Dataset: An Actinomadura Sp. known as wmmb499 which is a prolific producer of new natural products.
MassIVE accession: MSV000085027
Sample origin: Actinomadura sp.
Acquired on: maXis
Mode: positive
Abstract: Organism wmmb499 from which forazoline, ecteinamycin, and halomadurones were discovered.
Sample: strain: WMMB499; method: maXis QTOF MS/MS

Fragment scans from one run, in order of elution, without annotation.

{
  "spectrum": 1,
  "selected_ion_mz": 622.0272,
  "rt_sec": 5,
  "peak_list": [[622.0278, 100], [540.0048, 19], [477.9880, 7], [558.0165, 4], [541.0071, 3], [475.9925, 3], [393.9702, 3], [457.9827, 2]]
}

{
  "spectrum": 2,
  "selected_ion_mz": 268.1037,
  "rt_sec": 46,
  "peak_list": [[183.1497, 100], [211.1444, 65], [166.1227, 28], [184.1527, 14], [212.1472, 8], [165.1392, 5], [167.1264, 5]]
}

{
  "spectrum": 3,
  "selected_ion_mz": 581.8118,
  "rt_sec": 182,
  "peak_list": [[496.7597, 100], [497.2612, 70], [497.7627, 29], [411.7253, 27], [555.2866, 20], [353.2168, 16], [171.0769, 15], [381.2118, 14], [438.2339, 12], [412.2273, 11], [484.7330, 10], [472.2021, 8], [268.1289, 7], [183.1498, 6], [485.2338, 6], [471.2204, 6], [501.7121, 5]]
}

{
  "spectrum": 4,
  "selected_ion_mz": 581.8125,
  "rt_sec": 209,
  "peak_list": [[496.7597, 100], [497.2611, 62], [411.7253, 22], [497.7625, 22], [555.2869, 14], [353.2174, 12], [412.2265, 10], [381.2121, 10], [171.0767, 9], [438.2334, 8], [183.1491, 7], [440.2364, 4], [556.2894, 4], [268.1282, 4], [498.2635, 4], [211.1438, 4], [171.1129, 4], [412.7278, 4], [410.2387, 3], [354.2215, 2], [440.7375, 2], [382.2160, 2], [439.2362, 2], [341.1818, 2], [313.1857, 1], [268.1649, 1], [155.0811, 1], [498.7631, 1]]
}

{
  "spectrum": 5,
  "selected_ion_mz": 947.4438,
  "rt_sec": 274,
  "peak_list": [[472.2390, 100], [189.0870, 72], [743.3545, 52], [284.1599, 50], [555.2750, 49], [741.3544, 47], [759.3651, 43], [272.1236, 34], [476.2133, 28], [537.2645, 27], [488.2494, 26], [473.2422, 25], [742.3567, 21], [760.3671, 21], [556.2786, 20], [744.3577, 19], [171.0768, 18], [448.2187, 15], [731.3700, 15], [527.2802, 15], [725.3450, 14], [188.1032, 14], [460.2535, 12], [254.1131, 10], [244.1284, 10], [573.2868, 10], [947.4450, 9], [732.3727, 9]]
}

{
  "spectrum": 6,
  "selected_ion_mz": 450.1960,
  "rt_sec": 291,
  "peak_list": [[380.1399, 100], [381.1389, 43], [317.0075, 30], [282.0880, 27], [202.0531, 26], [300.0759, 16], [361.0333, 14], [361.6503, 14], [160.1336, 13], [156.0482, 12], [371.1353, 8], [159.1167, 7], [301.0741, 7], [382.1371, 7], [372.1340, 7], [450.1966, 7], [362.1524, 7], [445.0905, 6], [318.0101, 6], [185.1324, 6], [203.1419, 5], [319.0034, 5], [286.9976, 4], [229.0487, 4], [353.1469, 4], [284.9813, 4], [329.0070, 4], [283.0865, 4]]
}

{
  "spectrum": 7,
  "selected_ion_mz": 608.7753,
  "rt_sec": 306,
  "peak_list": [[189.0871, 100], [541.2242, 34], [460.2542, 26], [171.0766, 19], [488.2492, 18], [284.1601, 17], [188.1031, 15], [542.2267, 11], [256.1650, 9], [375.1658, 8], [177.1025, 8], [341.1810, 7], [173.0925, 7], [190.0902, 7], [461.2572, 6], [489.2522, 5], [523.2125, 5], [371.1548, 5], [242.1134, 4], [526.2780, 4], [429.1248, 4], [313.1866, 4], [509.7249, 4], [513.2283, 3], [355.1597, 3], [205.0970, 3], [268.1281, 3], [526.7794, 3]]
}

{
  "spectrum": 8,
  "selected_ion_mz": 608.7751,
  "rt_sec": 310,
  "peak_list": [[189.0870, 100], [541.2241, 35], [460.2543, 25], [488.2490, 19], [188.1030, 15], [171.0763, 14], [284.1603, 14], [542.2269, 10], [375.1657, 10], [256.1651, 9], [190.0902, 8], [177.1027, 8], [461.2572, 7], [341.1809, 6], [489.2523, 5], [173.0921, 4], [371.1557, 4], [355.1599, 4], [513.2292, 4], [205.0970, 3], [523.2131, 3], [559.2337, 3], [428.1771, 3], [337.1499, 3], [509.7247, 3], [376.1679, 2], [285.1621, 2], [313.1870, 2]]
}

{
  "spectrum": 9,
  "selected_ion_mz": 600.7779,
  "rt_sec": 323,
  "peak_list": [[173.0923, 100], [541.2238, 46], [460.2543, 28], [488.2493, 18], [284.1601, 18], [188.1031, 18], [171.0768, 18], [542.2269, 12], [177.1026, 11], [256.1653, 10], [375.1656, 10], [174.0954, 9], [461.2569, 9], [489.2520, 7], [341.1816, 7], [371.1555, 6], [543.2372, 5], [513.2289, 5], [523.2141, 5], [189.0873, 5], [355.1607, 4], [205.0970, 4], [428.1757, 4], [285.1626, 3], [454.2274, 3], [412.1818, 3], [337.1500, 2], [376.1689, 2]]
}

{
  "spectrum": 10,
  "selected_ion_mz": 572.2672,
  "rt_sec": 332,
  "peak_list": [[541.2240, 100], [460.2544, 52], [171.0764, 41], [284.1601, 37], [188.1032, 36], [488.2491, 32], [177.1025, 32], [542.2270, 28], [375.1651, 20], [341.1815, 18], [461.2575, 18], [256.1652, 17], [371.1555, 16], [513.2289, 14], [227.1031, 13], [489.2527, 13], [205.0970, 11], [454.2277, 11], [523.2134, 11], [428.1765, 10], [486.2183, 9], [543.2346, 9], [355.1609, 9], [187.0707, 8], [337.1503, 8], [285.1625, 8], [412.1814, 8], [394.1699, 7]]
}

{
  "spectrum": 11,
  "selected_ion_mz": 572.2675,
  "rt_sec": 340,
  "peak_list": [[263.1387, 100], [320.1600, 73], [483.1188, 63], [467.1236, 54], [570.1863, 43], [419.2279, 38], [484.1219, 17], [468.1270, 16], [541.2233, 12], [264.1417, 12], [313.1866, 11], [171.0768, 11], [155.0819, 10], [556.1923, 10], [511.1121, 8], [256.1652, 8], [177.1023, 8], [260.1218, 8], [321.1628, 8], [284.1606, 8], [460.2551, 7], [157.0974, 6], [188.1029, 6], [211.1441, 5], [285.1914, 5], [420.2320, 5], [286.1389, 5], [469.1248, 4]]
}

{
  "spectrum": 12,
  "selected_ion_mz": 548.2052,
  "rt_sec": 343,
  "peak_list": [[504.2154, 100], [445.1418, 63], [427.1315, 41], [505.2187, 38], [446.1446, 18], [428.1345, 11], [461.1368, 10], [157.0976, 10], [202.0319, 9], [506.2172, 9], [160.0218, 8], [150.0013, 7], [201.0490, 6], [174.0373, 6], [190.0320, 6], [171.0767, 5], [229.0427, 5], [230.0502, 4], [176.0172, 4], [186.0374, 4], [213.0486, 4], [447.1444, 4], [188.0165, 4], [188.0417, 4], [162.0380, 4], [254.0513, 3], [471.1196, 3], [225.0480, 3]]
}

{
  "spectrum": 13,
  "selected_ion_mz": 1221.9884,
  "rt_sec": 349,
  "peak_list": [[1221.9878, 100], [219.0863, 19], [177.0758, 11], [159.0654, 9], [287.1124, 4], [220.0899, 2], [161.0812, 2], [255.0850, 1], [187.0613, 1], [269.1015, 1], [337.1478, 1], [303.1071, 1], [169.0499, 1], [329.1221, 1]]
}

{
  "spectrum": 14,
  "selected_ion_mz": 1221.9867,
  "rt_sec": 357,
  "peak_list": [[1221.9872, 100], [219.0860, 35], [159.0657, 14], [177.0762, 9], [287.1111, 6], [220.0894, 4], [329.1227, 3], [169.0501, 3], [161.0804, 2], [225.0765, 2], [327.1084, 2], [187.0606, 2], [269.1017, 2], [437.1633, 2], [297.0965, 2], [345.1172, 2], [303.1067, 2], [419.1537, 2], [337.1483, 1], [253.0708, 1], [237.0757, 1]]
}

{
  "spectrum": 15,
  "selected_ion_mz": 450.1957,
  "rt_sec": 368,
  "peak_list": [[380.1403, 100], [282.0880, 61], [317.0075, 58], [273.9310, 46], [381.1390, 45], [202.0532, 38], [300.0762, 32], [301.9261, 26], [160.1333, 26], [417.8823, 25], [361.0340, 20], [361.6502, 19], [165.9962, 16], [335.9131, 15], [301.0749, 14], [156.0480, 14], [291.9417, 12], [445.0908, 12], [345.8976, 11], [418.8872, 11], [318.0102, 11], [203.1423, 10], [330.9277, 10], [319.0043, 10], [283.0871, 10], [317.9030, 9], [333.8976, 9], [329.9198, 8]]
}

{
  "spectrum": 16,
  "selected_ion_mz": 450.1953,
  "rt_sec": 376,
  "peak_list": [[380.1401, 100], [317.0076, 61], [282.0880, 60], [273.9312, 50], [381.1392, 38], [202.0532, 33], [417.8825, 30], [300.0760, 28], [301.9261, 28], [160.1336, 26], [361.0340, 21], [361.6507, 17], [335.9136, 15], [345.8979, 15], [301.0749, 15], [165.9962, 12], [156.0479, 12], [329.9203, 11], [445.0914, 11], [330.9282, 11], [291.9412, 11], [319.0039, 11], [317.9029, 10], [418.8873, 10], [229.1548, 10], [333.8985, 9], [222.0411, 9], [302.9315, 9]]
}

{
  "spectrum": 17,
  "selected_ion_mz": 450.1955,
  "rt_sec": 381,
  "peak_list": [[380.1399, 100], [317.0076, 56], [282.0876, 50], [273.9308, 46], [381.1387, 44], [202.0532, 38], [160.1335, 27], [417.8819, 27], [300.0766, 27], [361.0336, 23], [301.9258, 22], [361.6501, 15], [335.9130, 15], [165.9963, 14], [345.8973, 14], [330.9278, 13], [301.0750, 13], [291.9413, 12], [329.9210, 11], [445.0902, 10], [318.0099, 10], [333.8980, 10], [156.0480, 9], [283.0869, 9], [317.9036, 9], [229.1548, 9], [302.9316, 9], [418.8869, 9]]
}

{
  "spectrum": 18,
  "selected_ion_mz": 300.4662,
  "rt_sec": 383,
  "peak_list": [[202.0532, 100], [156.0481, 28], [160.1335, 26], [159.1172, 14], [203.0560, 10], [185.1327, 10], [157.1018, 6], [157.0542, 5], [204.0497, 4], [173.1326, 4], [203.1428, 4], [273.0823, 4], [235.7670, 4], [282.1600, 3], [282.0876, 3], [200.0369, 3], [158.1174, 3], [145.1009, 3], [236.0997, 3], [285.0355, 3], [161.1361, 2], [186.1358, 2], [288.8082, 2], [175.1487, 2], [249.1082, 2], [195.0642, 1], [253.1288, 1], [201.1273, 1]]
}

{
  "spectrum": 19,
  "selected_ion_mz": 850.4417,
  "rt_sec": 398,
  "peak_list": [[422.2023, 100], [535.2867, 30], [423.2050, 20], [582.8018, 18], [337.1861, 12], [365.1818, 12], [507.2910, 11], [583.3032, 10], [536.2901, 10], [173.0923, 9], [553.2977, 7], [583.8049, 6], [424.2079, 6], [366.1852, 6], [766.4173, 5], [394.2084, 4], [508.2946, 4], [399.1856, 3], [189.0863, 3], [574.8054, 3], [554.2958, 3], [266.1136, 3], [286.1391, 3], [639.3461, 3]]
}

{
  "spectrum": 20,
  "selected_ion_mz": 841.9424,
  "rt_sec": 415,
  "peak_list": [[422.2020, 100], [535.2856, 32], [423.2054, 23], [574.8044, 22], [337.1860, 15], [365.1811, 13], [507.2916, 11], [575.3047, 11], [536.2889, 10], [537.3002, 9], [173.0926, 8], [575.8074, 6], [424.2068, 5], [394.2072, 5], [189.0870, 5]]
}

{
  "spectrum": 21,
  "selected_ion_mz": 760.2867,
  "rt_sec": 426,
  "peak_list": [[619.1717, 100], [587.1456, 66], [543.1735, 48], [621.1693, 43], [331.0234, 42], [620.1748, 33], [589.1432, 28], [525.1630, 27], [569.1352, 26], [588.1484, 19], [545.1711, 18], [583.1950, 16], [297.0357, 15], [544.1767, 13], [622.1716, 13], [571.1323, 12], [527.1603, 12], [551.1686, 12], [459.1703, 11], [363.0494, 11], [203.0484, 11], [533.1581, 11], [553.1591, 10], [203.1429, 10], [287.0515, 10], [217.0641, 10], [601.1612, 10], [313.0128, 9]]
}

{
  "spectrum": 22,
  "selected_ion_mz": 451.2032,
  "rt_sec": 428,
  "peak_list": [[331.0231, 100], [380.1400, 47], [297.0356, 43], [313.0124, 30], [203.1430, 29], [160.1334, 27], [317.0077, 26], [203.0486, 25], [287.0513, 24], [363.0492, 24], [217.0641, 23], [185.1326, 21], [381.1418, 18], [282.0878, 16], [159.1173, 16], [202.0531, 14], [284.9817, 14], [332.0259, 14], [200.0196, 13], [241.0098, 12]]
}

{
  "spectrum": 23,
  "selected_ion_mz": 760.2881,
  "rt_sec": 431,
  "peak_list": [[619.1716, 100], [587.1457, 73], [543.1734, 56], [621.1693, 49], [331.0231, 49], [620.1749, 37], [589.1429, 32], [525.1630, 30], [569.1346, 27], [588.1485, 21], [545.1710, 20], [544.1759, 19], [583.1948, 18], [622.1711, 15], [459.1698, 14], [203.0481, 14], [533.1582, 14], [551.1686, 14], [297.0354, 14], [527.1599, 14], [601.1607, 14], [571.1323, 13], [217.0640, 13], [553.1586, 12], [363.0498, 11], [203.1429, 11], [287.0511, 11], [313.0127, 10]]
}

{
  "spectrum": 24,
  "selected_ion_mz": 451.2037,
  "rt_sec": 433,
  "peak_list": [[380.1404, 100], [381.1396, 53], [317.0076, 42], [282.0881, 40], [331.0231, 37], [202.0529, 36], [160.1336, 26], [297.0362, 20], [361.0337, 19], [313.0127, 18], [185.1329, 17], [203.1433, 16], [159.1175, 15], [156.0479, 15], [300.0760, 14], [203.0498, 14], [284.9818, 12], [361.6501, 12], [273.9307, 11], [287.0514, 11]]
}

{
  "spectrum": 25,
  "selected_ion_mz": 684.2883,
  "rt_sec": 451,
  "peak_list": [[543.1734, 100], [287.0513, 57], [545.1707, 38], [507.1972, 32], [544.1768, 26], [525.1633, 16], [508.1993, 12], [546.1738, 12], [269.0407, 12], [684.2886, 11], [288.0538, 9], [527.1622, 7], [289.0476, 6], [185.1323, 5], [526.1658, 4], [509.1957, 4], [489.1865, 4], [203.1433, 4], [171.0762, 4], [173.0923, 3], [471.1761, 3], [441.1595, 3], [271.0555, 3], [547.1692, 3], [157.1016, 3], [399.9649, 3], [301.0690, 3], [159.1170, 2]]
}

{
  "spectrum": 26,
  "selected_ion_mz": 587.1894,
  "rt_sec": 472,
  "peak_list": [[287.0513, 100], [331.0230, 43], [525.2070, 32], [241.0096, 26], [297.0355, 25], [507.1968, 24], [301.0127, 18], [269.0406, 17], [303.0280, 16], [159.1171, 14], [288.0537, 13], [203.1431, 12], [185.1326, 11], [345.0389, 10], [251.0303, 10], [526.2106, 10], [508.1993, 9], [551.1685, 8], [569.1793, 8], [289.0479, 8], [489.1864, 8], [203.0479, 8], [271.0559, 8], [313.0123, 7], [332.0251, 7], [302.9922, 6], [284.9812, 6], [200.0194, 6]]
}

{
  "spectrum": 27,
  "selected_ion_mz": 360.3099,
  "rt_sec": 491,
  "peak_list": [[237.0942, 100], [204.1144, 35], [235.0785, 33], [189.0911, 25], [324.1258, 17], [175.1118, 12], [175.0754, 7], [203.1067, 5], [163.1122, 4], [147.0809, 4], [161.0962, 4], [186.0218, 3], [279.1033, 3], [174.0676, 3], [360.3105, 3], [173.0961, 3], [289.0886, 2], [193.0319, 2], [157.1016, 2], [145.0653, 2], [145.1009, 2], [207.0471, 2], [205.1219, 2], [202.0983, 2], [222.0712, 2], [159.0806, 1], [146.0729, 1], [171.0801, 1]]
}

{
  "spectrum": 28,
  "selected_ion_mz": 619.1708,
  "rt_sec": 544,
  "peak_list": [[385.0311, 100], [540.0046, 97], [259.1295, 43], [383.0144, 33], [558.0149, 31], [477.9876, 30], [341.0413, 29], [265.0439, 22], [386.0339, 21], [455.9849, 21], [309.0331, 18], [415.9719, 16], [475.9915, 15], [203.0489, 15], [541.0070, 15], [393.9695, 14]]
}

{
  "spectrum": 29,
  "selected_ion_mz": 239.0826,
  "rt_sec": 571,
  "peak_list": [[209.0361, 100], [223.0512, 40], [211.0332, 33], [175.0752, 30], [174.0676, 27], [189.0905, 22], [160.0520, 22], [171.0807, 18], [147.0804, 17], [195.0207, 15], [210.0398, 15], [225.0488, 14], [145.0054, 14], [157.0648, 12], [188.0828, 9], [224.0567, 9], [158.0131, 8], [145.0642, 8], [171.0207, 7], [161.0961, 6], [161.0584, 6], [197.0371, 6], [160.0099, 5], [152.0625, 5], [167.0860, 5], [226.0537, 5], [176.0789, 5], [153.0701, 5]]
}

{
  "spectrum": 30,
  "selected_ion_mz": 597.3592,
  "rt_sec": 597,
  "peak_list": [[366.1362, 100], [597.3595, 95], [237.0940, 27], [395.2394, 27], [367.1395, 19], [324.1257, 18], [235.0783, 8], [396.2425, 6], [331.0771, 6], [325.1289, 4], [238.0976, 4], [368.1352, 3], [348.1263, 3], [168.0477, 3], [379.0803, 2], [158.9932, 2], [285.0719, 2], [190.0366, 1], [377.2286, 1], [236.0818, 1], [397.2455, 1], [595.3442, 1], [204.1145, 1], [186.0224, 1]]
}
